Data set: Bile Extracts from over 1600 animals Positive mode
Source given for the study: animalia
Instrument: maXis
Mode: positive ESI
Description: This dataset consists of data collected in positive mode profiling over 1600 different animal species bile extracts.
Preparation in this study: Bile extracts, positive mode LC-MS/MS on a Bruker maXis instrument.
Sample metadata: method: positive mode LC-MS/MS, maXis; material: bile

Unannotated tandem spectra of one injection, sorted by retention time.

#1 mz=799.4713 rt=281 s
381.313: 11 / 382.314: 4 / 399.324: 42 / 400.328: 14 / 401.332: 2
417.335: 54 / 418.338: 15 / 419.343: 3 / 461.274: 4 / 464.281: 4
479.281: 27 / 480.285: 7 / 481.283: 3 / 497.291: 100 / 498.295: 30
499.294: 9 / 500.295: 3 / 515.299: 3 / 533.318: 3

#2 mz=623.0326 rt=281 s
269.935: 4 / 287.946: 4 / 289.944: 6 / 331.952: 9 / 349.964: 4
351.959: 6 / 373.963: 4 / 393.971: 19 / 395.966: 5 / 413.977: 11
415.973: 12 / 455.987: 18 / 457.981: 5 / 475.994: 21 / 477.989: 36
478.985: 5 / 540.006: 93 / 541.011: 11 / 558.017: 31 / 559.023: 5
623.032: 100

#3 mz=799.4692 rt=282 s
381.314: 12 / 382.316: 4 / 399.324: 43 / 400.327: 12 / 417.334: 56
418.338: 17 / 419.342: 3 / 461.270: 4 / 462.270: 3 / 464.281: 3
479.282: 24 / 480.286: 8 / 481.283: 3 / 497.292: 100 / 498.296: 32
499.291: 10 / 515.298: 3 / 533.314: 2

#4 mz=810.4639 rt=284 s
381.314: 12 / 399.325: 44 / 400.329: 14 / 417.335: 47 / 418.338: 16
439.319: 8 / 457.327: 25 / 458.337: 8 / 462.270: 5 / 470.380: 8
475.339: 100 / 476.340: 34 / 477.347: 5 / 479.281: 22 / 480.286: 9
497.292: 88 / 498.300: 29 / 499.299: 8 / 515.305: 5 / 537.286: 5
555.298: 31 / 556.297: 10

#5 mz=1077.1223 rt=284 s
399.325: 32 / 400.325: 8 / 417.334: 28 / 418.341: 10 / 457.328: 12
475.341: 30 / 476.340: 9 / 479.279: 15 / 497.293: 100 / 498.295: 33
499.300: 13 / 515.306: 12 / 533.316: 10 / 550.338: 14 / 555.299: 32
556.301: 14 / 949.644: 12 / 967.659: 11 / 985.670: 14 / 1007.651: 26
1008.656: 17 / 1065.631: 8

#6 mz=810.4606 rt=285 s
381.316: 12 / 399.325: 38 / 400.327: 12 / 417.335: 53 / 418.342: 16
419.343: 4 / 439.316: 10 / 457.329: 19 / 458.329: 8 / 461.272: 5
470.379: 6 / 475.339: 100 / 476.342: 24 / 477.348: 6 / 479.281: 22
480.287: 5 / 497.290: 75 / 498.295: 26 / 499.292: 10 / 537.277: 4
555.296: 26 / 556.296: 8

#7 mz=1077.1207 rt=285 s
399.322: 27 / 400.330: 9 / 417.335: 31 / 457.328: 9 / 464.283: 8
470.384: 8 / 475.339: 30 / 479.283: 15 / 497.292: 100 / 498.295: 34
499.293: 11 / 515.302: 10 / 533.311: 9 / 550.342: 9 / 555.298: 33
556.302: 12 / 949.647: 10 / 985.664: 11 / 989.637: 8 / 1007.649: 26
1008.664: 15 / 1065.634: 8

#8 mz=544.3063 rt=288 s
145.102: 5 / 147.118: 3 / 159.115: 3 / 381.312: 25 / 382.318: 9
399.325: 41 / 400.324: 11 / 417.335: 36 / 418.336: 13 / 419.345: 3
439.314: 8 / 440.323: 4 / 457.325: 31 / 458.337: 12 / 461.272: 4
475.339: 100 / 476.339: 25 / 477.351: 4 / 479.281: 9 / 480.285: 3
497.293: 22 / 498.297: 6

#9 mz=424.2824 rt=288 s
104.105: 65 / 105.111: 4 / 124.998: 30 / 126.018: 3 / 143.010: 2
152.031: 2 / 171.119: 3 / 184.073: 100 / 185.076: 8 / 186.080: 2
295.220: 3 / 424.281: 17

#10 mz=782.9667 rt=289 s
339.268: 5 / 381.313: 7 / 382.312: 3 / 399.324: 26 / 400.330: 9
417.333: 32 / 418.332: 7 / 462.271: 12 / 464.283: 100 / 465.289: 33
466.271: 8 / 475.340: 8 / 479.280: 10 / 480.276: 6 / 482.294: 19
483.301: 6 / 497.192: 4 / 497.292: 53 / 498.295: 29 / 499.285: 8
500.302: 9 / 501.290: 5

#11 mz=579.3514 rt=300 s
147.116: 6 / 148.002: 6 / 171.114: 6 / 184.073: 7 / 199.145: 8
211.145: 8 / 213.161: 6 / 239.176: 7 / 241.195: 25 / 251.179: 19
252.184: 7 / 253.192: 20 / 255.212: 9 / 267.208: 18 / 268.210: 7
281.223: 9 / 293.222: 12 / 309.255: 9 / 349.286: 100 / 350.288: 30
367.299: 24 / 542.286: 7

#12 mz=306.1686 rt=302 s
105.070: 5 / 111.042: 100 / 112.047: 5 / 136.073: 70 / 137.080: 10
153.089: 8 / 158.101: 4 / 160.077: 24 / 161.081: 8 / 162.093: 5
164.067: 6 / 171.102: 4 / 175.105: 4 / 176.100: 9 / 186.091: 15
188.070: 99 / 189.077: 45 / 190.079: 6 / 203.094: 10 / 204.103: 14
206.097: 5 / 270.148: 6

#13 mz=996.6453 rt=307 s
339.268: 5 / 377.319: 3 / 381.313: 4 / 395.333: 7 / 399.319: 7
411.291: 9 / 413.341: 23 / 414.299: 100 / 415.301: 29 / 416.309: 5
431.349: 9 / 432.312: 25 / 433.309: 9 / 450.319: 21 / 451.319: 7
462.258: 4 / 464.282: 11 / 465.284: 4 / 472.306: 3 / 493.299: 4
511.303: 13 / 512.310: 4

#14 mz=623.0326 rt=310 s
199.019: 6 / 217.031: 5 / 287.948: 5 / 289.945: 7 / 290.921: 6
291.937: 4 / 331.951: 11 / 351.958: 9 / 373.966: 6 / 393.971: 20
395.968: 5 / 413.979: 13 / 415.974: 15 / 455.986: 18 / 457.982: 6
475.994: 26 / 477.990: 37 / 540.007: 100 / 541.010: 10 / 558.017: 32
575.294: 6 / 623.032: 91

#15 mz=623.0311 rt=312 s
289.944: 8 / 290.927: 4 / 291.940: 4 / 331.953: 12 / 333.953: 4
351.956: 7 / 393.969: 23 / 395.966: 5 / 411.981: 4 / 413.979: 13
415.973: 11 / 455.989: 20 / 457.981: 7 / 475.995: 27 / 477.988: 36
478.986: 5 / 539.896: 5 / 540.006: 100 / 541.011: 10 / 558.018: 40
575.291: 5 / 623.032: 97

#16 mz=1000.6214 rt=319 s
126.021: 5 / 341.288: 5 / 365.307: 4 / 383.330: 18 / 384.331: 5
401.343: 6 / 409.310: 14 / 410.312: 9 / 427.322: 19 / 428.322: 8
445.329: 11 / 446.339: 5 / 459.323: 4 / 462.267: 8 / 463.285: 8
464.282: 10 / 466.299: 100 / 467.299: 28 / 468.299: 8 / 481.298: 16
482.300: 6 / 484.309: 7

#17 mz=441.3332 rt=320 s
96.033: 5 / 105.070: 4 / 111.080: 7 / 123.114: 5 / 126.024: 4
131.074: 5 / 145.099: 8 / 147.112: 7 / 149.097: 9 / 151.104: 5
159.132: 5 / 163.146: 6 / 169.102: 7 / 173.128: 9 / 183.088: 6
185.127: 8 / 191.094: 4 / 203.173: 4 / 209.140: 5 / 267.205: 6
439.329: 7 / 441.327: 100

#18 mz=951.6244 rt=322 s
253.193: 25 / 254.196: 4 / 255.208: 6 / 271.206: 43 / 272.208: 10
273.220: 6 / 365.315: 11 / 381.277: 58 / 382.277: 14 / 383.330: 52
384.334: 16 / 399.287: 100 / 400.292: 24 / 401.298: 7 / 401.342: 20
402.341: 6 / 437.190: 7 / 441.337: 4 / 462.261: 4 / 463.285: 9
481.300: 29 / 482.303: 8

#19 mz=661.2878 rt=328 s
190.086: 12 / 199.022: 4 / 243.111: 5 / 246.147: 4 / 255.113: 10
269.108: 6 / 271.143: 8 / 286.135: 5 / 299.138: 100 / 300.139: 19
301.116: 9 / 301.153: 5 / 327.135: 10 / 345.146: 8 / 397.177: 4
411.201: 5 / 455.165: 9 / 457.179: 6 / 457.210: 5 / 458.201: 4
487.323: 6 / 661.296: 12

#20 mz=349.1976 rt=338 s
109.093: 6 / 119.091: 7 / 121.093: 6 / 137.003: 6 / 137.096: 7
187.155: 5 / 217.197: 6 / 289.139: 5 / 332.136: 6 / 347.206: 8
349.196: 100

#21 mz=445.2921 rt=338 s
101.071: 7 / 105.069: 14 / 107.082: 8 / 119.089: 10 / 123.119: 8
126.022: 8 / 130.047: 10 / 133.093: 7 / 141.007: 8 / 157.112: 7
159.113: 12 / 161.123: 11 / 175.137: 7 / 188.070: 7 / 213.160: 8
247.068: 8 / 300.224: 7 / 315.202: 13 / 369.189: 8 / 381.260: 7
390.276: 8 / 445.286: 100

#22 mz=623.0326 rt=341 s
125.990: 5 / 269.938: 6 / 287.943: 6 / 289.939: 7 / 291.937: 6
329.959: 6 / 331.953: 13 / 351.957: 8 / 353.961: 5 / 393.970: 20
395.963: 5 / 413.973: 12 / 415.970: 14 / 455.991: 16 / 457.976: 7
475.992: 20 / 477.992: 40 / 478.992: 8 / 540.004: 100 / 541.005: 11
558.022: 36 / 623.031: 85

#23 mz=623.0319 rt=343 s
204.977: 4 / 274.930: 4 / 287.949: 6 / 289.942: 9 / 290.925: 4
329.954: 5 / 331.953: 12 / 351.958: 9 / 353.959: 5 / 391.975: 4
393.968: 27 / 413.975: 18 / 415.969: 15 / 455.989: 22 / 457.984: 10
475.996: 19 / 477.990: 40 / 478.990: 6 / 540.007: 97 / 541.003: 11
558.015: 33 / 623.030: 100

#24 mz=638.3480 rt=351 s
109.099: 7 / 130.048: 23 / 131.055: 10 / 142.936: 6 / 149.022: 8
150.035: 5 / 165.088: 6 / 177.030: 20 / 184.072: 100 / 187.148: 10
199.022: 15 / 215.186: 5 / 217.028: 35 / 243.045: 11 / 288.068: 5
309.189: 5 / 330.071: 7 / 348.086: 8 / 351.070: 6 / 396.350: 5
461.296: 6 / 573.261: 5

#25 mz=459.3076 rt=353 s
95.086: 3 / 97.098: 5 / 105.068: 3 / 121.096: 4 / 126.016: 4
130.048: 28 / 133.099: 3 / 141.037: 3 / 147.107: 3 / 151.151: 3
153.054: 4 / 159.124: 3 / 161.133: 3 / 169.106: 3 / 184.066: 4
189.164: 5 / 191.184: 3 / 215.172: 5 / 225.166: 3 / 313.094: 3
457.136: 4 / 457.289: 100

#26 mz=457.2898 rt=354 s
107.085: 5 / 109.101: 6 / 119.084: 2 / 121.103: 6 / 123.119: 5
130.048: 3 / 133.095: 4 / 135.115: 3 / 147.114: 7 / 149.125: 5
159.112: 3 / 177.165: 3 / 203.167: 3 / 209.137: 3 / 220.104: 3
239.090: 2 / 249.161: 4 / 282.266: 7 / 283.284: 5 / 319.238: 3
401.296: 3 / 457.288: 100

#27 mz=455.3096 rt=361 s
99.081: 4 / 105.068: 9 / 108.087: 8 / 109.095: 4 / 128.027: 4
131.085: 4 / 133.089: 4 / 135.113: 5 / 185.150: 4 / 193.165: 4
201.169: 6 / 241.120: 5 / 257.193: 4 / 271.177: 4 / 282.264: 6
300.145: 4 / 342.140: 4 / 353.215: 5 / 405.219: 4 / 436.306: 4
453.278: 4 / 455.311: 100

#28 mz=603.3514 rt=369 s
135.122: 8 / 142.937: 9 / 147.107: 6 / 147.995: 5 / 165.075: 7
184.067: 6 / 199.017: 9 / 216.187: 5 / 217.029: 8 / 365.213: 5
425.211: 5 / 425.271: 8 / 427.233: 7 / 427.314: 100 / 428.315: 19
445.281: 6 / 445.333: 21 / 468.300: 5 / 473.264: 5 / 544.279: 6
601.356: 8 / 603.345: 10

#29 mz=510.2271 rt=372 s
100.112: 7 / 104.105: 28 / 105.106: 5 / 121.098: 5 / 124.998: 8
133.099: 6 / 149.134: 9 / 152.030: 15 / 165.090: 15 / 175.148: 6
177.097: 6 / 184.072: 100 / 185.075: 9 / 205.122: 10 / 206.129: 4
245.047: 23 / 246.052: 4 / 423.200: 4 / 468.230: 5 / 508.271: 4
508.355: 9 / 508.384: 10

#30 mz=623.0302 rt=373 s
287.945: 6 / 289.939: 7 / 291.930: 5 / 311.946: 4 / 331.953: 12
333.952: 5 / 351.954: 8 / 353.954: 4 / 393.971: 24 / 395.975: 6
413.980: 21 / 415.974: 14 / 416.964: 5 / 455.987: 27 / 457.985: 5
475.994: 23 / 477.989: 38 / 478.992: 6 / 540.006: 100 / 541.005: 13
558.015: 29 / 623.033: 89
